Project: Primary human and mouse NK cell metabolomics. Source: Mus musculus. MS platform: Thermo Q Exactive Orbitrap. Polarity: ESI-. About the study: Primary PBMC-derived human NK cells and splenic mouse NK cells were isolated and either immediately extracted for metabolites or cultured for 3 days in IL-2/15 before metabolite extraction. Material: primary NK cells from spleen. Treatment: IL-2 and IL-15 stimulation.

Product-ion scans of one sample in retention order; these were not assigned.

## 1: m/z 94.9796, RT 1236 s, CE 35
76.9689:100 94.9796:37

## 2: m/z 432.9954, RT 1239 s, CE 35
60.9920:100

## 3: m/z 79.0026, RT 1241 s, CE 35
60.9920:100

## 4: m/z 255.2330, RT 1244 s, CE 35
53.9686:1 58.3244:1 72.5281:1 84.2210:1 86.5012:2 91.1695:1 186.5690:1 250.5698:1 255.2329:100

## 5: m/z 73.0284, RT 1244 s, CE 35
72.9919:3 73.0283:100

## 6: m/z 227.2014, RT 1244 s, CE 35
76.8926:7 83.8094:7 97.4223:7 134.0885:8 137.5492:8 227.2015:100

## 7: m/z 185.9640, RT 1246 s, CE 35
60.9919:100 61.9952:49 91.0742:55 91.0792:84

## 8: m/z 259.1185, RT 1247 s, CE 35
87.0077:100 89.0138:48 91.0752:75 97.0644:55 99.0447:57 112.0607:50 113.0594:66 127.0395:74 139.0765:53

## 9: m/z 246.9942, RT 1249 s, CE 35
60.9920:100

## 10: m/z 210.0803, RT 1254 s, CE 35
77.4367:5 79.9564:6 166.0537:100

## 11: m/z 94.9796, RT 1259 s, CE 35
76.9689:100 94.9796:36

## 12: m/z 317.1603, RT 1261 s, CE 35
87.0023:40 87.0074:100 91.0746:54 91.0796:51 113.0589:45 195.8176:43

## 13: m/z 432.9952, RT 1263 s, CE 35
60.9919:100 91.0757:5

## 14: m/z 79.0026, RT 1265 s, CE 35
60.9920:100

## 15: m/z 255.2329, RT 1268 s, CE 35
229.0744:2 236.9076:2 255.2331:100

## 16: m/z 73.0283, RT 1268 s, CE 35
52.1987:2 73.0283:100

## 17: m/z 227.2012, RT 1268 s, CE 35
91.0795:11 94.9923:11 227.2012:100

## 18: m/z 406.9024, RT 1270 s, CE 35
73.0811:11 91.0780:18 208.9212:12 274.8936:100 292.9039:62

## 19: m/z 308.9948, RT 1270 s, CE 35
60.9919:100

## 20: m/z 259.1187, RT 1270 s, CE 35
53.9006:32 87.0077:100 91.0776:59 95.8572:37 107.9291:34 107.9364:37 127.0385:34 163.0478:47

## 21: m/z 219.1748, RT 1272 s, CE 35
57.0334:6 57.9739:5 67.0683:5 149.0814:5 172.0750:5 179.9163:5 201.1117:6 219.1752:100

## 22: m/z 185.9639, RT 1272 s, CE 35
60.9919:100 89.1176:37 91.0775:43 95.0853:39 115.9598:38 140.1151:44 182.1397:42

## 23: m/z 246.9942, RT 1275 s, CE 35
60.9919:100

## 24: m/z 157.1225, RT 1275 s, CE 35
55.9842:2 60.0822:2 90.9703:5 113.0599:7 157.1226:100

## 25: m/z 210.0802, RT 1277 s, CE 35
79.9561:8 89.9699:4 91.7795:5 166.0535:100

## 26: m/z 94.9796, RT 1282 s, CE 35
76.9689:100 94.9796:34

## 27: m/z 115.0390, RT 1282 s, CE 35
59.0128:16 71.0491:100 76.9118:8 91.0787:14 97.0283:25 115.0390:74

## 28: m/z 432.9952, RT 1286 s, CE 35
60.9919:100

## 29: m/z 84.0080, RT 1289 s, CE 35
51.1107:100 60.2034:79 61.4004:79 63.9698:88 76.2600:94

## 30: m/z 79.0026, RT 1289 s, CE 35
60.9920:100

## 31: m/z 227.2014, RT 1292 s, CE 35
58.9752:6 91.0767:8 227.2018:100

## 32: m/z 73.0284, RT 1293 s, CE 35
54.0932:3 56.0713:2 56.3166:3 66.2808:2 73.0284:100

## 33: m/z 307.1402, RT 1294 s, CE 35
79.0712:52 87.0076:85 91.0783:100 161.0150:46 271.1185:80 279.7413:57

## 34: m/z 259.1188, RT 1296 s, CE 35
52.0149:30 63.9419:44 87.0075:100 91.0781:84 99.0439:38 127.0400:37 139.0750:38 259.1197:67

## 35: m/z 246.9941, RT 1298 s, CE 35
60.9919:100

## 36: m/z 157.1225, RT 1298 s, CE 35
74.9925:3 90.9702:6 113.0596:7 113.0954:2 129.9870:2 157.1227:100

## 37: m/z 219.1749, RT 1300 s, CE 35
57.0334:5 64.0931:4 69.9877:4 71.0592:4 84.0669:4 87.0084:6 91.0748:5 91.0794:8 108.0804:5 115.0761:5 201.1127:8 219.1753:100

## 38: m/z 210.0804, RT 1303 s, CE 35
57.0956:4 69.1636:4 79.9565:8 96.2611:4 98.9726:4 166.0538:100 175.3607:5

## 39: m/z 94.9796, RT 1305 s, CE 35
76.9689:100 94.9796:36

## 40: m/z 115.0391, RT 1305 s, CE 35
59.0128:18 71.0128:9 71.0490:100 78.8889:8 91.0764:7 97.0287:25 115.0390:56
